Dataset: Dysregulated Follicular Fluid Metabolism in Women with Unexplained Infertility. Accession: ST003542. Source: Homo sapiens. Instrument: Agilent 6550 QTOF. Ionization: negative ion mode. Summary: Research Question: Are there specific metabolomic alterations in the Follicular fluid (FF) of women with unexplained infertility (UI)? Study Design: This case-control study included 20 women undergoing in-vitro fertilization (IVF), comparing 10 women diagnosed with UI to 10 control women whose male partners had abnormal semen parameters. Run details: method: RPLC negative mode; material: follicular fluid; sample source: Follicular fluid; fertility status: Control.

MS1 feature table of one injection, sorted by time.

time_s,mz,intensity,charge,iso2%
1003,350.9874,9.4e3,-,-
1003,326.9834,9.4e3,-,-
1003,302.9829,9.3e3,-,-
1003,436.9862,9.3e3,-,-
1003,440.9863,9.2e3,-,-
1003,367.1490,9.2e3,-,-
1003,196.9800,9.1e3,-,-
1003,244.9821,9.1e3,-,-
1003,262.9885,9.1e3,-,-
1003,432.9897,9.0e3,-,-
1003,276.9851,9.0e3,-,-
1003,472.9883,8.9e3,-,-
1003,328.9816,8.8e3,-,-
1003,430.9857,8.8e3,-,-
1003,422.9897,8.8e3,-,-
1003,362.9881,8.8e3,-,-
1003,404.9876,8.7e3,-,-
1003,360.9859,8.6e3,-,-
1003,456.9856,8.6e3,-,-
1003,500.9904,8.5e3,-,-
1003,378.9839,8.5e3,-,-
1003,398.9868,8.4e3,-,-
1003,334.9859,8.4e3,-,-
1003,332.9872,8.3e3,-,-
1003,250.9888,8.3e3,-,-
1003,232.9805,8.2e3,-,-
1003,270.9770,8.2e3,-,-
1003,392.9856,8.2e3,-,-
1003,224.9888,8.1e3,-,-
1003,454.9891,8.1e3,-,-
1003,414.9866,8.0e3,-,-
1003,142.9878,8.0e3,-,-
1003,154.9876,8.0e3,-,-
1003,294.9816,7.9e3,-,-
1003,434.9873,7.9e3,-,-
1003,396.9874,7.9e3,-,-
1003,504.9907,7.8e3,-,-
1003,490.9871,7.8e3,-,-
1003,382.9900,7.8e3,-,-
1003,352.9845,7.8e3,-,-
1003,338.9893,7.8e3,-,-
1003,412.9892,7.7e3,-,-
1003,208.9795,7.7e3,-,-
1003,442.9881,7.6e3,-,-
1003,258.9854,7.5e3,-,-
1003,482.9907,7.5e3,-,-
1003,384.9875,7.5e3,-,-
1003,480.9882,7.5e3,-,-
1003,274.9863,7.5e3,-,-
1003,162.9928,7.5e3,-,-
1003,522.9891,7.4e3,-,-
1003,458.9854,7.4e3,-,-
1003,532.9938,7.3e3,-,-
1003,518.9893,7.3e3,-,-
1003,314.9848,7.2e3,-,-
1003,420.9904,7.2e3,-,-
1003,586.9919,7.2e3,-,-
1003,452.9881,7.2e3,-,-
1003,474.9885,7.1e3,-,-
1003,310.9859,7.1e3,-,-
1003,272.9892,7.1e3,-,-
1003,512.9914,7.0e3,-,-
1003,364.9872,7.0e3,-,-
1003,554.9928,7.0e3,-,-
1003,462.9906,7.0e3,-,-
1003,568.9914,6.9e3,-,-
1003,448.9891,6.9e3,-,-
1003,464.9901,6.9e3,-,-
1003,530.9905,6.9e3,-,-
1003,536.9929,6.8e3,-,-
1003,178.9874,6.8e3,-,-
1003,498.9883,6.8e3,-,-
1003,486.9929,6.8e3,-,-
1003,546.9938,6.8e3,-,-
1003,284.9879,6.8e3,-,-
1003,312.9894,6.8e3,-,-
1003,614.9943,6.8e3,-,-
1003,402.9877,6.8e3,-,-
1003,410.9873,6.7e3,-,-
1003,550.9894,6.7e3,-,-
1003,252.9844,6.7e3,-,-
1003,426.9846,6.7e3,-,-
1003,446.9902,6.7e3,-,-
1003,346.9879,6.7e3,-,-
1003,488.9897,6.7e3,-,-
1003,444.9913,6.7e3,-,-
1003,636.9949,6.7e3,-,-
1003,370.9880,6.6e3,-,-
1003,528.9902,6.6e3,-,-
1003,466.9895,6.6e3,-,-
1003,186.9895,6.6e3,-,-
1003,604.9910,6.6e3,-,-
1003,484.9886,6.6e3,-,-
1003,388.9878,6.6e3,-,-
1003,428.9885,6.5e3,-,-
1003,478.9878,6.5e3,-,-
1003,668.9950,6.5e3,-,-
1003,168.9859,6.5e3,-,-
1003,424.9883,6.5e3,-,-
1003,582.9928,6.4e3,-,-
1003,564.9924,6.4e3,-,-
1003,200.9917,6.4e3,-,-
1003,470.9897,6.4e3,-,-
1003,600.9955,6.4e3,-,-
1003,580.9899,6.4e3,-,-
1003,646.9960,6.3e3,-,-
1003,460.9897,6.3e3,-,-
1003,548.9920,6.3e3,-,-
1003,510.9908,6.3e3,-,-
1003,494.9924,6.3e3,-,-
1003,540.9915,6.2e3,-,-
1003,508.9902,6.2e3,-,-
1003,632.9947,6.2e3,-,-
1003,506.9902,6.2e3,-,-
1003,146.9826,6.1e3,-,-
1003,496.9927,6.1e3,-,-
1003,572.9907,6.1e3,-,-
1003,514.9937,6.0e3,-,-
1003,520.9912,6.0e3,-,-
1003,226.9888,6.0e3,-,-
1003,654.9910,6.0e3,-,-
1003,260.9870,6.0e3,-,-
1003,526.9924,6.0e3,-,-
1003,288.9901,5.9e3,-,-
1003,296.9884,5.9e3,-,-
1003,562.9932,5.9e3,-,-
1003,566.9920,5.8e3,-,-
1003,524.9911,5.7e3,-,-
1003,492.9897,5.7e3,-,-
1003,718.9974,5.7e3,-,-
1003,560.9936,5.6e3,-,-
1003,596.9921,5.6e3,-,-
1003,516.9921,5.6e3,-,-
1003,476.9914,5.6e3,-,-
1003,542.9922,5.6e3,-,-
1003,214.9877,5.6e3,-,-
1003,552.9927,5.6e3,-,-
1003,256.9856,5.5e3,-,-
1003,648.9958,5.5e3,-,-
1003,584.9930,5.5e3,-,-
1003,574.9936,5.5e3,-,-
1003,610.9956,5.4e3,-,-
1003,630.9955,5.4e3,-,-
1003,598.9926,5.4e3,-,-
1003,682.9982,5.4e3,-,-
1003,612.9949,5.4e3,-,-
1003,570.9949,5.4e3,-,-
1003,578.9950,5.3e3,-,-
1003,696.9953,5.3e3,-,-
1003,194.9836,5.3e3,-,-
1003,616.9938,5.3e3,-,-
1003,620.9951,5.3e3,-,-
1003,588.9942,5.3e3,-,-
1003,650.9977,5.3e3,-,-
1003,628.9970,5.2e3,-,-
1003,556.9934,5.2e3,-,-
1003,606.9954,5.2e3,-,-
1003,182.9839,5.2e3,-,-
1003,558.9932,5.2e3,-,-
1003,576.9944,5.1e3,-,-
1003,664.9966,5.1e3,-,-
1003,678.9972,5.1e3,-,-
1003,622.9946,5.1e3,-,-
1003,538.9933,5.1e3,-,-
1003,626.9968,5.1e3,-,-
1003,676.9980,5.0e3,-,-
1003,708.9992,5.0e3,-,-
1003,594.9948,5.0e3,-,-
1003,750.9987,5.0e3,-,-
1003,644.9966,5.0e3,-,-
1003,642.9967,5.0e3,-,-
1003,592.9904,5.0e3,-,-
1003,680.9958,5.0e3,-,-
1003,700.9984,5.0e3,-,-
1003,694.9975,5.0e3,-,-
1003,686.9981,5.0e3,-,-
1003,660.9966,5.0e3,-,-
1003,190.9894,5.0e3,-,-
1003,166.9884,4.9e3,-,-
1003,602.9948,4.9e3,-,-
1003,658.9961,4.9e3,-,-
1003,768.9987,4.9e3,-,-
1003,746.9998,4.9e3,-,-
1003,729.0000,4.8e3,-,-
1003,128.9918,4.8e3,-,-
1003,656.9963,4.8e3,-,-
1003,624.9955,4.8e3,-,-
1003,763.0013,4.7e3,-,-
1003,222.9897,4.7e3,-,-
1003,736.9985,4.7e3,-,-
1003,714.9995,4.7e3,-,-
1003,662.9964,4.7e3,-,-
1003,692.9987,4.7e3,-,-
1003,710.9978,4.7e3,-,-
1003,672.9902,4.6e3,-,-
1003,704.9973,4.6e3,-,-
1003,140.9903,4.6e3,-,-
1003,590.9942,4.6e3,-,-
1003,742.9998,4.5e3,-,-
1003,690.9989,4.5e3,-,-
